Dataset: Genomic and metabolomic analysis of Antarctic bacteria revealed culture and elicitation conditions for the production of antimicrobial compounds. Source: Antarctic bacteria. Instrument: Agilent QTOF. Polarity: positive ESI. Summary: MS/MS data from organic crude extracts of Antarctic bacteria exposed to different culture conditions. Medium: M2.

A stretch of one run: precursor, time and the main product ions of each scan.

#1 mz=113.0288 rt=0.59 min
Peak m/z,intensity
52.018,100
50.013,85
56.977,73
59.987,46
69.935,46
58.980,30
55.937,17
70.994,14
59.995,12
53.037,4

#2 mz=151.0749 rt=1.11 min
Peak m/z,intensity
51.016,100
77.028,44
65.029,36
80.039,18
53.033,14
50.009,13
63.014,7
74.008,7
75.014,7
53.990,7
62.007,6
86.006,5
56.015,4
78.030,3

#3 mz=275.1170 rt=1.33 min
Peak m/z,intensity
77.020,100
115.026,64
107.023,41
51.010,18
141.018,12
55.004,11
79.036,11
116.027,10
168.027,9
169.034,6
108.024,6
139.019,6
53.025,5
101.011,5
167.029,5
78.021,5
114.018,5
166.020,4
69.018,4
142.029,3
170.035,3
94.005,3

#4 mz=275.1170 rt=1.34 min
Peak m/z,intensity
77.020,100
115.025,71
107.023,39
51.010,19
55.005,19
166.020,10
79.034,10
116.027,9
81.016,9
128.021,8
169.037,8
65.024,7
103.028,5
93.021,5
69.015,5
114.018,5
140.014,4
78.023,4
141.019,4
78.012,4
109.024,3
234.049,3

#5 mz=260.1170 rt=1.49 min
Peak m/z,intensity
77.038,100
89.037,89
140.046,73
91.055,60
214.066,57
190.068,44
65.038,41
113.037,40
127.051,38
142.049,37
189.067,35
191.062,33
63.021,32
103.052,29
141.054,28
154.062,27
116.048,26
117.056,26
80.046,26
217.082,25
115.052,23
79.053,23
90.042,23
165.064,21
242.078,21
231.082,21
204.078,21
114.046,20

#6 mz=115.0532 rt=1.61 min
Peak m/z,intensity
62.010,100
63.015,63
61.000,45
58.058,30
50.009,30
86.005,15
51.019,15
74.006,14
89.029,9
61.944,8
84.995,7
83.987,6
59.992,5
72.996,5
76.013,5
87.004,4
87.018,3

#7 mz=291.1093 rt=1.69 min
Peak m/z,intensity
77.038,100
89.037,55
115.053,49
65.038,41
151.052,35
127.052,34
91.053,34
79.051,31
103.052,31
92.022,28
218.086,27
207.077,26
206.081,26
165.072,25
102.039,25
191.075,24
197.068,23
155.068,23
66.040,22
203.067,22
78.031,22
140.052,22
64.028,21
190.058,20
177.054,19
243.081,19
92.057,18
216.074,18

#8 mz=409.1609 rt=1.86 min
Peak m/z,intensity
110.048,100
111.050,80
231.062,58
91.049,53
219.035,43
57.061,37
232.067,25
206.061,20
97.054,19
282.060,18
186.040,14
240.083,11
65.029,5

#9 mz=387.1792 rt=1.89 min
Peak m/z,intensity
105.057,100
79.045,41
77.029,37
103.042,15
91.044,6

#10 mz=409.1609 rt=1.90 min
Peak m/z,intensity
91.040,100
130.048,49
206.125,39
162.858,24
293.063,24
130.031,22
246.066,22
93.072,21
55.045,19
192.055,18
77.031,17
73.056,17
136.057,15
220.080,15
180.062,15
258.103,13
140.853,13
207.059,11
154.048,10
128.040,7
116.050,7
104.051,3

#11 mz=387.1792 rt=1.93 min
Peak m/z,intensity
105.058,100
77.030,46
79.045,39
106.060,15
91.044,15
103.042,15
104.046,4
78.033,4
51.018,3

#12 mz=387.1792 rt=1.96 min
Peak m/z,intensity
105.058,100
77.029,49
79.046,46
103.043,18
106.060,8
91.044,8
51.017,7
80.046,3

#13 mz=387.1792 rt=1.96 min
Peak m/z,intensity
105.058,100
79.045,56
77.029,38
103.043,21
106.062,10
51.016,10
80.049,6
104.048,4
65.030,3
91.043,3

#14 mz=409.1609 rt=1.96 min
Peak m/z,intensity
81.041,100
223.018,56
168.053,40
280.042,26
156.030,4

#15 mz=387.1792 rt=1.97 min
Peak m/z,intensity
105.059,100
77.030,51
79.045,50
103.042,26
91.044,12
106.061,11
80.050,5
78.033,4

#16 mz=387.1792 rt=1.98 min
Peak m/z,intensity
105.088,100
77.052,53
79.068,46
103.073,13
106.090,7
51.032,3

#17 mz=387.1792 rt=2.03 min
Peak m/z,intensity
105.058,100
77.030,40
79.046,35
103.042,19
106.061,10
91.043,7
80.049,3

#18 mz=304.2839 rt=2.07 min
Peak m/z,intensity
56.043,100
90.048,37
80.039,33
77.029,33
57.064,28
71.080,17
88.070,16
105.040,15
74.051,15
141.043,11
68.044,11
281.221,8
67.046,8

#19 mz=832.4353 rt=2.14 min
Peak m/z,intensity
457.203,100
303.043,92
305.054,88
401.270,81
287.090,79
123.064,78
150.084,73
473.195,69
476.219,69
302.055,67
177.097,65
304.259,64
205.104,64
401.112,61
235.047,58
342.047,58
204.079,58
403.284,57
427.189,56
248.025,55
475.214,55
136.075,54
289.110,53
276.047,52
333.052,52
250.002,51
332.143,49
180.953,49

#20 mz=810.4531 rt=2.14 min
Peak m/z,intensity
84.080,100
199.047,85
195.030,84
155.002,82
239.046,79
351.207,72
182.024,68
281.054,67
196.036,65
183.025,65
295.083,62
169.010,62
227.045,60
223.049,58
255.071,57
97.966,53
69.070,53
141.992,50
211.050,50
194.021,48
127.975,47
209.034,46
254.064,46
206.004,46
214.045,44
349.189,43
353.198,42
197.036,40

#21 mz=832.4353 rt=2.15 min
Peak m/z,intensity
192.003,100
475.213,96
403.287,96
249.114,83
334.201,72
429.205,65
84.078,65
150.085,65
127.004,61
262.082,60
295.021,60
333.052,58
150.944,58
303.036,56
305.048,56
203.078,56
276.047,56
259.011,55
230.004,54
455.205,51
249.019,51
332.153,51
332.111,50
333.196,50
332.055,49
165.974,49
176.940,48
346.175,48

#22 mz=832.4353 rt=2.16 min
Peak m/z,intensity
305.051,100
277.055,96
303.032,81
457.201,75
205.094,75
334.208,74
473.201,71
276.048,66
287.096,61
235.040,60
163.968,56
234.112,54
290.092,52
336.174,50
151.095,48
279.032,47
374.059,47
264.129,43
249.150,42
388.132,42
234.130,42
221.120,41
376.123,41
180.978,41
307.179,41
274.998,40
191.074,40
123.088,40

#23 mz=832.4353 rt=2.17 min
Peak m/z,intensity
249.117,100
334.198,99
317.046,98
388.129,91
235.049,82
303.038,82
248.026,80
235.022,71
203.074,70
489.185,70
231.022,60
363.040,57
401.279,55
350.214,55
475.223,54
149.065,54
264.020,52
274.094,52
81.018,52
261.074,51
207.110,51
361.038,50
320.155,50
329.178,49
332.199,48
276.050,48
165.953,48
165.097,47

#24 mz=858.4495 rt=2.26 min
Peak m/z,intensity
279.038,100
501.236,96
303.035,90
289.110,87
249.114,84
347.199,82
305.057,81
203.078,81
221.029,81
205.095,80
221.010,75
233.027,75
483.224,70
221.119,66
163.084,66
319.061,66
164.093,58
275.040,57
257.008,57
427.290,56
455.223,55
249.025,54
499.219,53
319.037,50
429.300,49
222.119,49
261.077,48
235.013,48

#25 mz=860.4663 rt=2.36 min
Peak m/z,intensity
203.077,100
501.223,62
501.241,57
233.031,48
303.041,48
260.023,44
334.204,43
305.058,42
249.119,40
457.234,39
264.026,35
235.046,34
276.050,34
317.053,34
487.251,34
137.078,31
205.984,30
485.248,30
223.980,29
231.015,29
84.081,29
235.024,28
386.102,28
218.988,28
279.038,27
321.057,27
248.999,27
504.254,27

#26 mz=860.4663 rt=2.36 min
Peak m/z,intensity
305.054,100
501.233,77
503.241,69
277.018,66
247.017,63
264.030,63
334.207,59
136.073,58
235.050,54
151.095,52
203.082,51
292.157,50
262.032,46
361.049,46
276.051,46
203.098,46
317.047,45
233.032,42
290.152,42
217.097,40
332.286,39
258.115,39
279.036,38
193.094,38
291.046,38
162.087,37
190.077,36
231.021,35

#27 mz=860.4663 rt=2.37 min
Peak m/z,intensity
503.251,100
501.241,98
203.077,96
276.047,94
334.205,89
205.087,79
249.119,79
305.052,77
233.032,74
388.126,72
303.030,67
277.019,66
485.237,65
205.018,64
289.108,64
261.120,61
287.037,60
347.198,59
278.153,57
137.075,56
235.062,56
235.043,52
458.245,51
108.041,49
177.097,46
321.045,45
357.108,45
374.227,45

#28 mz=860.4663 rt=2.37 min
Peak m/z,intensity
334.205,100
305.051,75
276.049,74
289.113,74
501.229,71
233.030,63
431.309,58
502.242,55
203.077,54
231.013,50
388.124,47
277.054,46
163.083,44
196.035,44
305.075,43
303.030,42
247.990,42
234.114,42
332.189,41
219.100,41
205.089,40
246.009,40
233.128,39
183.105,39
345.040,39
371.105,37
249.025,36
337.210,36

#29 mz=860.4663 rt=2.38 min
Peak m/z,intensity
334.206,100
289.112,93
137.075,85
163.081,70
304.037,67
277.020,66
303.038,61
203.079,61
182.100,60
501.229,58
248.012,55
149.955,54
233.032,54
235.048,50
249.076,49
305.043,49
503.243,48
288.044,48
261.023,47
431.317,47
292.157,43
429.301,43
193.087,43
264.030,42
165.953,41
485.229,40
317.045,39
233.083,39

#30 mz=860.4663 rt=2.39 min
Peak m/z,intensity
303.040,100
501.227,75
122.055,70
249.122,67
163.076,65
334.216,63
320.060,58
503.248,58
305.052,54
265.029,54
485.242,49
231.014,47
233.028,44
320.199,43
347.073,42
205.092,41
247.007,41
289.116,41
457.235,40
317.053,39
292.154,38
248.000,38
261.123,38
361.042,37
233.125,36
223.096,35
504.240,35
162.969,35

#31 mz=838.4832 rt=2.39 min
Peak m/z,intensity
84.079,100
182.024,62
209.033,57
239.045,50
155.006,48
279.040,47
281.056,42
196.039,40
280.070,40
364.235,37
194.025,36
199.047,36
237.032,35
153.992,34
100.076,33
213.064,33
199.025,29
115.975,28
169.017,28
293.054,27
69.068,27
278.051,27
210.011,26
195.028,25
169.001,25
255.074,25
256.086,24
250.077,24

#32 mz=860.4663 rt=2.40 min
Peak m/z,intensity
303.043,100
261.037,92
122.057,89
501.230,88
249.117,85
262.124,83
203.079,74
276.047,69
388.117,63
320.187,62
334.206,62
151.094,61
318.046,57
347.200,57
235.122,55
388.132,54
277.023,54
265.110,53
350.196,51
402.092,50
309.300,50
167.051,50
231.024,49
322.162,49
163.086,48
149.982,48
266.007,47
305.064,47

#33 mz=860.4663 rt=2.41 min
Peak m/z,intensity
303.033,100
275.048,98
233.032,96
305.055,87
276.056,84
388.126,81
295.063,70
193.942,63
249.118,63
334.227,61
317.067,59
277.023,59
485.237,59
487.242,56
431.314,55
261.158,54
317.048,54
321.056,52
415.150,51
221.122,49
223.100,48
203.078,48
289.104,47
573.395,45
138.082,45
429.306,45
175.938,45
290.021,44

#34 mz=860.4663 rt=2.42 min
Peak m/z,intensity
292.145,100
501.235,99
305.055,87
233.030,79
388.125,77
290.115,75
122.054,73
334.205,72
319.170,64
303.029,63
180.971,62
248.101,61
345.047,60
230.015,60
503.274,57
291.037,56
275.031,56
205.090,55
485.242,52
219.015,51
276.040,50
217.089,50
295.041,50
321.057,50
390.193,50
282.051,49
332.036,48
123.057,48

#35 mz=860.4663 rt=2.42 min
Peak m/z,intensity
289.110,100
177.097,83
321.046,72
264.040,71
276.049,65
204.128,62
334.201,60
501.232,58
503.248,58
279.038,55
345.064,52
317.042,51
305.055,51
280.038,49
123.088,48
303.031,47
361.041,47
277.026,46
219.024,46
233.038,43
332.086,43
429.306,42
639.336,42
501.263,42
137.958,41
192.137,40
307.112,40
483.213,39

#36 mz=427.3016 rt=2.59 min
Peak m/z,intensity
302.112,100
289.103,46
244.106,40
303.120,31
57.068,28
243.102,27
230.094,24
100.075,19
58.061,19
55.053,17
77.037,16
254.092,16
303.082,15
210.130,15
160.105,14
108.087,14
260.108,14
242.096,13
146.094,12
284.102,12
91.052,11
270.089,11
358.173,11
232.114,10
245.118,10
305.099,9
123.086,9
269.103,9

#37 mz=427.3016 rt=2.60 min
Peak m/z,intensity
270.084,100
289.105,74
302.112,59
242.090,37
298.116,35
243.101,29
119.030,26
167.078,24
258.122,23
230.094,23
140.044,22
275.089,21
104.052,20
155.068,19
260.104,16
191.079,16
147.062,16
145.048,15
288.097,14
291.159,13
91.056,13
272.109,13
119.084,12
244.111,12
130.061,10
152.059,10
241.091,9
245.149,8

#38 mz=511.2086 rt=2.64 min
Peak m/z,intensity
57.062,100
56.045,43
92.038,35
263.084,33
91.042,29
270.057,27
127.037,23
93.019,23
69.062,22
246.058,22
70.054,22
105.057,21
272.070,19
55.014,19
241.059,18
334.070,18
321.054,18
305.061,18
194.080,17
83.039,16
244.059,14
71.075,14
172.021,13
276.064,13
156.065,12
109.089,11
144.029,8
259.052,7

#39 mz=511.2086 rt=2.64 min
Peak m/z,intensity
105.022,100
70.055,99
147.064,57
57.062,50
59.040,47
71.076,42
335.080,33
206.079,32
93.057,28
55.047,26
126.115,25
318.074,24
67.046,23
376.086,23
164.078,23
400.088,16
184.017,14
437.999,14
171.033,13
246.060,13
300.048,12
352.114,12
168.055,12
429.181,10
334.064,10
319.086,8
377.073,8
273.206,7

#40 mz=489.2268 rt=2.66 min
Peak m/z,intensity
105.069,100
79.054,15
103.052,13
91.054,12
77.038,10
106.072,7
119.048,6
78.040,4
55.054,3
65.036,3

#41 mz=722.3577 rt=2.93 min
Peak m/z,intensity
224.070,100
264.061,14
225.073,11
130.031,6
147.109,5

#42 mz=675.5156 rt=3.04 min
Peak m/z,intensity
109.100,100
55.051,68
83.083,56
174.121,51
95.086,36
69.067,33
120.087,30
321.222,28
208.069,27
90.875,26
92.054,24
57.067,23
94.913,22
252.007,21
163.073,18
132.080,12
203.116,5

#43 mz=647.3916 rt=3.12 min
Peak m/z,intensity
91.049,100
69.030,79
77.038,52
105.071,33
501.332,5

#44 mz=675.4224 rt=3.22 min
Peak m/z,intensity
121.063,100
105.067,79
477.198,33
145.044,24
83.049,8
119.043,7
71.091,5
